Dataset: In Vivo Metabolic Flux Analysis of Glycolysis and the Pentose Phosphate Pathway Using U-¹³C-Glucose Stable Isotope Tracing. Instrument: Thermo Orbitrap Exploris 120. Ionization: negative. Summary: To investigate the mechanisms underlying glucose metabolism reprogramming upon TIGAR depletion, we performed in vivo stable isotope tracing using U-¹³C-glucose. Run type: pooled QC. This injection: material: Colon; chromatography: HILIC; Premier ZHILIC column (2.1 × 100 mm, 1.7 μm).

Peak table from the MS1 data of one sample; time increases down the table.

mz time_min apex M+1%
145.027 5.62 2.4e5 -
92.013 5.62 1.2e5 -
112.999 5.62 1.0e5 -
145.039 5.62 5.3e4 -
121.039 5.62 3.8e4 -
94.018 5.62 3.0e4 -
83.012 5.62 2.5e4 -
122.976 5.62 2.4e4 -
93.022 5.62 2.2e4 -
118.016 5.63 2.4e5 -
104.013 5.63 2.2e5 -
119.024 5.63 1.8e5 -
109.016 5.63 1.6e5 -
74.025 5.63 1.5e5 -
136.026 5.63 1.3e5 -
103.018 5.63 4.9e4 -
84.991 5.64 2.3e5 -
159.042 5.64 2.5e4 -
92.034 5.64 2.4e4 -
155.024 5.64 2.1e4 -
148.039 5.64 1.9e4 -
122.035 5.64 6.5e4 -
146.987 5.64 3.3e4 -
107.036 5.64 2.2e4 -
148.026 5.64 2.2e4 -
94.024 5.65 7.5e4 -
92.025 5.66 8.3e4 -
122.034 5.67 6.4e4 -
134.988 5.67 2.1e4 -
117.021 5.68 2.2e5 -
84.991 5.68 2.1e5 -
117.008 5.68 1.2e5 -
120.981 5.68 9.6e4 -
98.974 5.68 4.7e4 -
133.052 5.68 4.5e4 -
149.023 5.68 2.1e4 -
128.035 5.68 1.5e5 -
102.970 5.68 4.2e4 -
114.920 5.68 2.4e4 -
127.015 5.68 2.2e4 -
116.035 5.68 2.0e4 -
136.022 5.68 1.9e4 -
115.009 5.69 1.0e5 -
90.028 5.69 6.1e4 -
100.946 5.69 2.7e4 -
91.030 5.69 1.9e4 -
149.987 5.70 6.9e4 -
87.009 5.70 2.5e5 -
132.979 5.70 2.1e4 -
115.007 5.71 1.8e5 -
115.010 5.71 7.7e4 -
105.019 5.71 6.9e4 -
133.054 5.71 4.6e4 -
138.971 5.72 1.3e5 -
132.912 5.72 3.7e4 -
154.966 5.72 2.7e5 -
84.991 5.72 2.2e5 -
128.035 5.72 1.7e5 -
142.016 5.72 1.0e5 -
119.036 5.72 5.7e4 -
133.039 5.72 4.6e4 -
114.996 5.72 3.5e4 -
133.008 5.73 2.3e5 -
133.009 5.73 1.6e5 -
112.015 5.73 1.3e5 -
133.026 5.73 7.4e4 -
141.009 5.73 3.4e4 -
105.019 5.74 8.7e4 -
82.028 5.74 8.2e4 -
149.009 5.74 7.1e4 -
72.017 5.75 2.0e5 12
116.983 5.75 4.7e4 -
114.999 5.76 7.5e4 -
155.024 5.76 1.9e4 -
124.007 5.77 1.2e5 -
120.020 5.77 8.6e4 -
145.027 5.77 2.0e5 -
99.009 5.77 4.1e4 -
124.017 5.77 2.7e4 -
96.960 5.78 2.2e5 -
79.957 5.78 6.0e4 -
84.939 5.78 3.7e4 -
112.986 5.79 1.0e5 -
115.921 5.79 7.1e4 -
126.949 5.79 6.4e4 -
132.900 5.79 3.3e4 -
109.016 5.79 1.4e5 -
100.934 5.79 1.3e5 -
73.029 5.80 1.9e5 -
136.892 5.80 1.7e5 -
158.939 5.80 9.6e4 -
101.934 5.80 2.1e4 -
104.013 5.81 1.6e5 -
113.024 5.81 2.1e4 -
84.991 5.82 2.0e5 -
85.029 5.82 1.3e5 -
92.013 5.82 1.1e5 -
135.895 5.82 6.1e4 -
98.025 5.82 4.2e4 -
103.018 5.82 4.5e4 -
76.970 5.82 4.4e4 -
82.954 5.82 2.1e4 -
128.036 5.83 1.4e5 -
100.988 5.83 8.8e4 -
94.981 5.84 1.2e5 -
118.999 5.84 4.0e4 -
150.980 5.84 1.9e4 -
117.929 5.84 1.0e5 -
74.025 5.85 1.4e5 -
126.031 5.85 5.7e4 -
142.020 5.85 2.2e4 -
109.016 5.86 1.3e5 -
120.020 5.86 7.2e4 -
104.013 5.87 1.6e5 -
118.051 5.87 3.3e4 -
145.062 5.88 2.6e4 -
109.015 5.88 1.3e5 -
76.007 5.88 2.1e4 -
146.046 5.89 2.1e5 6
73.029 5.89 1.8e5 -
99.009 5.89 4.1e4 -
120.034 5.89 3.6e4 -
130.028 5.89 2.6e4 -
114.020 5.89 2.5e4 -
74.025 5.90 1.5e5 -
122.985 5.90 1.2e5 -
154.062 5.91 1.1e5 -
128.035 5.91 2.0e5 9
130.087 5.91 1.4e5 -
109.016 5.91 1.3e5 -
112.986 5.91 9.9e4 -
98.956 5.91 5.9e4 -
111.020 5.93 7.5e4 -
99.009 5.93 4.7e4 -
103.017 5.93 3.9e4 -
118.927 5.93 3.4e4 -
83.014 5.93 3.1e4 -
116.025 5.93 2.5e4 -
84.991 5.93 1.8e5 -
73.029 5.93 1.8e5 -
100.988 5.93 9.5e4 -
85.004 5.94 2.6e5 -
97.959 5.94 1.0e5 -
100.934 5.94 5.8e4 -
115.921 5.94 3.8e4 -
116.983 5.94 3.7e4 -
137.892 5.94 2.4e4 -
136.892 5.95 1.5e5 -
126.949 5.95 3.6e4 -
135.895 5.95 6.1e4 -
79.957 5.96 2.1e5 -
132.900 5.96 3.0e4 -
118.942 5.96 2.6e4 -
150.018 5.96 2.5e4 -
100.946 5.96 2.5e4 -
121.016 5.97 2.1e5 -
117.021 5.97 1.8e5 -
92.013 5.97 9.8e4 -
112.999 5.97 8.2e4 -
146.025 5.97 2.1e4 -
99.926 5.97 6.9e4 -
98.949 5.97 6.3e4 -
138.971 5.97 6.0e4 -
143.916 5.97 4.9e4 -
145.027 5.99 1.6e5 -
100.988 5.99 1.3e5 -
112.986 5.99 8.7e4 -
111.020 5.99 6.6e4 -
84.991 6.00 1.7e5 -
133.026 6.00 3.5e4 -
105.019 6.00 3.3e4 -
75.009 6.00 1.1e5 -
112.012 6.00 4.3e4 -
114.949 6.00 2.1e4 -
147.030 6.01 2.2e5 -
128.035 6.01 2.2e5 -
116.007 6.01 2.0e5 -
72.993 6.01 1.9e5 -
158.939 6.01 1.3e5 -
129.019 6.01 1.3e5 -
104.013 6.01 1.1e5 -
122.034 6.01 3.5e4 -
103.017 6.01 2.8e4 -
132.030 6.01 2.7e4 -
114.999 6.01 2.4e4 -
139.007 6.01 2.0e4 -
98.956 6.02 2.1e5 -
102.056 6.02 7.8e4 -
116.072 6.02 7.3e4 -
78.962 6.02 2.0e4 -
74.025 6.03 1.1e5 -
100.988 6.03 9.4e4 -
109.016 6.04 7.8e4 -
133.039 6.04 2.7e4 -
111.020 6.05 7.0e4 -
79.957 6.05 2.6e4 -
135.030 6.05 2.5e5 -
88.040 6.06 2.2e5 -
143.916 6.06 5.4e4 -
112.986 6.07 9.8e4 -
